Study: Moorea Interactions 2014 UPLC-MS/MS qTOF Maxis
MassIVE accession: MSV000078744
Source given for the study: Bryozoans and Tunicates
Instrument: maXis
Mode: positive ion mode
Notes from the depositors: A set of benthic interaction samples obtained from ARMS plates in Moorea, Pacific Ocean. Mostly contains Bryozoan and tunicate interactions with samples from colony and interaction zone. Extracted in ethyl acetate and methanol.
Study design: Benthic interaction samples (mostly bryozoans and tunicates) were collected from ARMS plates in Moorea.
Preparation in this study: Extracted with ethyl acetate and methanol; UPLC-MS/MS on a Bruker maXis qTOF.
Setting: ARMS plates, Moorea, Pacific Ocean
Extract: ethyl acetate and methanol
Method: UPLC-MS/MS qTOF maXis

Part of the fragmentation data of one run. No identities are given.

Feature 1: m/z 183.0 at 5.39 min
133.9 100
124.9 72
134.9 57
97.9 53
106.9 50
100.9 49
154.9 49
115.9 48
174.9 48
120.9 42
110.9 41
130.9 41
116.9 40
116.9 40
111.0 38
138.9 36
143.9 34
136.9 33
180.4 27
128.9 21
98.4 17
148.8 16
82.3 5

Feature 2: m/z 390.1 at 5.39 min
390.1 100
328.1 65
323.2 56
159.0 53
293.0 52
334.2 51
370.6 50
253.7 48
330.7 46
344.7 45
387.0 44
166.9 43
339.6 41
191.1 40
236.7 40
335.7 40
244.9 39
386.9 38
284.1 37
182.5 35
256.1 35
385.9 35
242.0 31
282.9 31
322.9 31
273.4 28
298.1 27
387.9 27
334.1 26
354.6 26
390.0 26
388.0 25
227.0 25
352.0 25
142.9 24
370.0 24

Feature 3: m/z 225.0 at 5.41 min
138.9 100
111.5 56
208.8 53
140.9 49
206.9 49
96.1 47
135.9 46
133.0 45
156.9 44
172.0 44
177.9 44
104.9 43
158.9 43
136.8 42
156.9 42
162.9 40
138.8 38
148.9 38
139.9 37
112.0 35
115.9 35
184.8 35
149.8 34
166.8 34
216.9 29
186.8 26
130.9 25
97.9 19
187.0 18
158.9 14
194.8 10
180.8 5

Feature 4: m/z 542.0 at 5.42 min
183.9 100
478.9 32
461.0 31
279.1 30
418.6 30
98.9 29
124.9 28
146.3 28
392.8 28
442.2 28
446.6 28
370.6 26
280.4 26
451.2 25
462.5 25
223.0 25
104.0 24
101.1 24
381.6 24
386.2 24
104.0 23
336.0 23
348.3 23
498.7 23
353.4 23
378.7 22
399.1 22
185.9 22
299.0 22
312.4 22
361.6 22
155.9 21
187.0 21
228.9 21
358.2 21
184.9 20

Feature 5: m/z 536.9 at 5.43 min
439.0 100
183.9 76
439.1 64
187.0 60
403.0 59
275.9 58
422.0 55
72.1 51
431.8 51
241.0 50
324.1 50
333.0 50
348.6 50
350.6 50
439.0 50
381.1 49
300.7 47
388.4 47
269.0 46
255.0 45
356.9 45
421.0 45
201.0 43
438.6 43
198.8 42
446.6 42
274.9 41
295.1 41
353.8 41
361.6 41
378.1 41
413.0 41
166.0 40
294.9 40
374.8 40
478.9 40

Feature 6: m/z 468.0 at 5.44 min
184.0 100
371.2 48
96.3 44
79.3 42
104.0 41
52.4 40
203.0 39
274.1 39
464.5 39
113.9 37
285.0 37
149.0 36
212.1 36
252.7 36
368.6 36
129.0 35
137.0 35
246.5 35
329.0 34
70.4 33
312.0 33
428.6 33
140.3 32
433.0 32
226.1 31
111.0 30
380.9 29
346.0 28
360.0 27
68.1 26
336.6 26
366.7 26
234.7 25
464.8 25
178.9 24
330.7 24

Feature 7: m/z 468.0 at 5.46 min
183.9 100
196.5 16
237.0 16
379.1 16
237.9 16
436.9 16
191.3 15
185.0 15
285.3 15
72.7 14
91.5 13
337.1 13
381.1 13
468.0 13
405.9 13
188.0 13
236.0 13
370.7 13
224.9 12
360.6 12
267.0 12
135.0 12
158.0 12
466.1 12
442.6 11
104.4 11
177.2 11
203.0 11
360.7 11
147.0 11
366.6 11
179.9 10
389.0 10
103.0 10
410.6 10
131.0 10

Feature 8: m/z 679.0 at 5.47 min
679.0 100
470.1 45
173.0 42
679.1 40
548.9 39
518.9 37
293.0 36
437.9 36
500.5 35
418.8 35
208.0 34
314.4 33
264.9 31
428.2 31
679.0 31
676.9 30
169.0 29
576.7 29
491.9 28
546.5 28
675.7 28
369.0 27
545.9 27
660.8 27
341.8 26
394.9 26
360.6 25
512.7 25
677.0 25
570.9 24
564.4 23
679.2 23
596.4 22
574.7 22
651.8 22
236.4 21

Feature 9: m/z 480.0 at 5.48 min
318.1 100
300.1 31
183.9 29
324.1 25
301.1 18
109.0 17
282.1 16
331.7 15
391.8 15
358.7 14
135.0 13
264.1 13
284.8 13
321.0 13
324.9 13
381.0 13
124.0 12
254.8 12
98.0 12
463.1 12
132.9 12
244.9 12
413.2 12
93.2 12
130.0 12
197.0 12
97.0 11
211.0 11
216.0 11
224.0 11
252.1 11
476.9 11
49.0 11
201.0 11
319.1 11
68.7 11

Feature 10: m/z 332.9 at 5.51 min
330.1 100
284.1 72
270.1 64
266.3 57
201.3 56
210.8 55
267.7 52
160.0 51
203.8 51
124.0 50
155.0 50
244.8 49
204.9 48
110.8 46
312.1 45
161.0 44
146.9 43
308.7 43
313.1 42
84.8 40
195.0 40
294.9 40
329.4 40
272.7 39
311.7 38
282.4 37
235.2 35
245.7 35
250.9 35
300.8 35
186.9 34
312.7 34
228.8 33
232.9 33
294.7 33
315.1 33

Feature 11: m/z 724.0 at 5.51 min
436.9 100
392.9 23
724.0 23
541.1 21
391.7 20
419.0 19
184.0 19
256.0 18
428.8 18
475.9 18
295.1 17
529.5 17
478.9 17
158.9 16
492.7 16
627.7 15
279.0 14
437.9 14
520.8 14
288.1 13
415.7 13
443.3 13
492.9 13
310.1 13
622.9 13
455.9 12
514.5 12
440.6 12
262.7 12
424.2 12
692.5 11
328.9 11
583.1 11
400.4 10
621.5 10
271.0 10

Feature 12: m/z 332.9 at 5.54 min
270.1 100
331.1 50
290.7 42
97.0 34
263.0 31
88.0 29
77.5 28
216.7 28
121.0 28
228.8 28
250.8 27
58.6 26
106.0 26
200.1 26
100.4 25
214.8 25
287.1 25
245.0 24
314.1 24
330.1 24
122.0 24
313.1 24
102.0 23
148.9 23
272.0 23
133.7 23
138.4 23
142.0 23
266.1 23
271.1 23
276.7 23
333.1 23
330.1 22
79.5 21
167.0 21
242.0 21
